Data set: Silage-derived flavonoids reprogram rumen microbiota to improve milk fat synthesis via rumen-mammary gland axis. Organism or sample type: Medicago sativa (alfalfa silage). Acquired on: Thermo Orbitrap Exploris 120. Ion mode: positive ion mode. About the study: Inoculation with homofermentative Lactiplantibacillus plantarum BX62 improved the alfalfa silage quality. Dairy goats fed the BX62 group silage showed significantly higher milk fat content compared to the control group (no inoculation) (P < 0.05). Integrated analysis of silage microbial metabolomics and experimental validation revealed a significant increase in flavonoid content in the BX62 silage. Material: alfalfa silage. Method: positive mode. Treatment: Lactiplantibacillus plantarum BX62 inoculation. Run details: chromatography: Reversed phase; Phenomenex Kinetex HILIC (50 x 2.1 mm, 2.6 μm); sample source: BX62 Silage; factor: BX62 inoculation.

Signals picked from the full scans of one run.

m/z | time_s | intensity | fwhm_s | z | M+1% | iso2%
342.300 | 299 | 4.5e6 | 3 | 1 | 21 | -
524.392 | 299 | 3.9e6 | 3 | 2 | 50 | -
102.127 | 299 | 2.7e6 | 30 | - | - | -
962.735 | 299 | 2.5e6 | 4 | 1 | 56 | 34
438.379 | 299 | 2.3e6 | 4 | 1 | 38 | -
606.457 | 299 | 2.2e6 | 3 | 1 | 45 | -
392.352 | 299 | 2.1e6 | 3 | 1 | 20 | -
445.368 | 299 | 2.0e6 | 5 | 1 | 33 | -
532.905 | 299 | 1.7e6 | 3 | 2 | 66 | -
473.859 | 299 | 1.6e6 | 3 | - | - | -
626.960 | 299 | 1.3e6 | 3 | - | - | -
443.334 | 299 | 2.5e6 | 4 | - | - | -
575.426 | 299 | 2.3e6 | 4 | 2 | 66 | -
945.707 | 299 | 1.9e6 | 4 | 1 | 53 | -
421.352 | 299 | 1.8e6 | 3 | - | - | -
583.938 | 299 | 1.4e6 | 4 | - | - | -
611.411 | 299 | 1.4e6 | 3 | - | - | -
321.278 | 299 | 9.4e6 | 3 | 1 | 23 | -
428.315 | 299 | 5.4e6 | 4 | 1 | 29 | -
395.315 | 299 | 5.0e6 | 3 | 1 | 23 | -
452.336 | 299 | 3.7e6 | 3 | 1 | 43 | -
482.330 | 299 | 2.4e6 | 2 | - | - | -
315.252 | 299 | 1.9e6 | 3 | 1 | 28 | -
571.437 | 299 | 1.9e6 | 7 | - | - | -
466.409 | 299 | 1.7e6 | 3 | - | - | -
298.273 | 299 | 1.7e6 | 3 | - | - | -
74.096 | 299 | 1.6e6 | 18 | - | - | -
83.085 | 299 | 1.5e6 | 6 | - | - | -
409.273 | 299 | 1.5e6 | 2 | - | - | -
242.247 | 299 | 1.5e6 | 3 | - | - | -
1029.525 | 300 | 8.0e6 | 5 | 1 | 60 | 21
563.265 | 300 | 6.8e6 | 2 | - | - | -
366.373 | 300 | 6.4e6 | 3 | 1 | 26 | -
333.278 | 300 | 4.6e6 | 3 | 1 | 23 | -
443.351 | 300 | 4.1e6 | 2 | 1 | 39 | -
377.326 | 300 | 2.8e6 | 3 | - | - | -
524.431 | 300 | 2.5e6 | 3 | - | - | -
394.352 | 300 | 2.4e6 | 3 | - | - | -
293.247 | 300 | 2.4e6 | 2 | - | - | -
399.308 | 300 | 2.4e6 | 3 | - | - | -
422.384 | 300 | 2.0e6 | 3 | 1 | 32 | -
369.278 | 300 | 1.9e6 | 2 | - | - | -
481.424 | 300 | 1.9e6 | 5 | 1 | 30 | -
507.404 | 300 | 1.7e6 | 2 | - | - | -
400.341 | 300 | 1.5e6 | 2 | - | - | -
345.279 | 300 | 1.3e6 | 2 | - | - | -
667.454 | 300 | 1.3e6 | 2 | - | - | -
728.523 | 300 | 1.3e6 | 4 | 1 | 36 | -
349.272 | 300 | 7.4e6 | 3 | 1 | 20 | -
85.076 | 300 | 6.6e6 | 2 | - | - | -
411.310 | 300 | 3.5e6 | 2 | - | - | -
653.569 | 300 | 2.2e6 | 2 | - | - | -
74.060 | 300 | 1.9e6 | 2 | - | - | -
562.430 | 300 | 1.9e6 | 2 | - | - | -
213.184 | 300 | 1.8e6 | 2 | - | - | -
442.296 | 300 | 1.3e6 | 2 | - | - | -
473.360 | 301 | 5.6e6 | 4 | 1 | 32 | -
489.356 | 301 | 1.8e6 | 2 | - | - | -
672.524 | 301 | 1.5e6 | 3 | - | - | -
253.216 | 301 | 1.4e6 | 2 | - | - | -
625.301 | 301 | 9.1e6 | 3 | 1 | 33 | -
502.378 | 301 | 3.1e6 | 2 | 2 | 38 | -
553.412 | 301 | 2.5e6 | 2 | 2 | 79 | -
628.500 | 301 | 1.9e6 | 2 | - | - | -
604.445 | 301 | 1.7e6 | 2 | 2 | 64 | -
337.273 | 301 | 1.7e6 | 4 | - | - | -
268.263 | 301 | 1.4e6 | 2 | - | - | -
1020.776 | 301 | 3.0e6 | 2 | 1 | 34 | -
916.654 | 301 | 1.7e6 | 3 | 1 | 52 | -
612.292 | 302 | 2.5e6 | 3 | - | - | -
1025.729 | 302 | 2.2e6 | 2 | - | - | -
802.588 | 302 | 1.7e6 | 4 | - | - | -
586.430 | 302 | 1.2e6 | 2 | - | - | -
631.232 | 302 | 2.9e6 | 3 | - | - | -
877.584 | 302 | 2.2e6 | 3 | 1 | 38 | -
148.321 | 302 | 1.8e6 | 7 | - | - | -
589.427 | 302 | 1.3e6 | 3 | - | - | -
763.520 | 303 | 2.0e6 | 3 | - | - | -
833.557 | 303 | 4.2e6 | 3 | 1 | 49 | -
758.560 | 303 | 3.8e6 | 3 | 1 | 42 | -
872.629 | 303 | 3.5e6 | 3 | 1 | 44 | -
578.251 | 303 | 3.1e6 | 5 | - | - | -
148.444 | 303 | 2.5e6 | 5 | - | - | -
584.474 | 303 | 1.7e6 | 5 | - | - | -
856.639 | 303 | 1.5e6 | 2 | - | - | -
545.404 | 303 | 1.5e6 | 5 | - | - | -
828.604 | 304 | 7.8e6 | 3 | 1 | 48 | 18
623.284 | 304 | 7.2e6 | 3 | 1 | 35 | -
719.490 | 304 | 3.4e6 | 2 | 1 | 36 | -
383.294 | 304 | 2.6e6 | 4 | - | - | -
540.444 | 304 | 2.2e6 | 3 | 1 | 38 | -
414.357 | 304 | 2.2e6 | 2 | 1 | 35 | -
633.467 | 304 | 2.1e6 | 4 | 2 | 87 | -
455.373 | 304 | 1.9e6 | 2 | - | - | -
437.361 | 304 | 1.7e6 | 2 | - | - | -
593.444 | 304 | 1.6e6 | 4 | - | - | -
313.273 | 304 | 1.4e6 | 3 | - | - | -
418.331 | 304 | 1.3e6 | 3 | - | - | -
811.583 | 304 | 1.3e6 | 4 | - | - | -
665.332 | 304 | 8.1e6 | 2 | 1 | 39 | 10
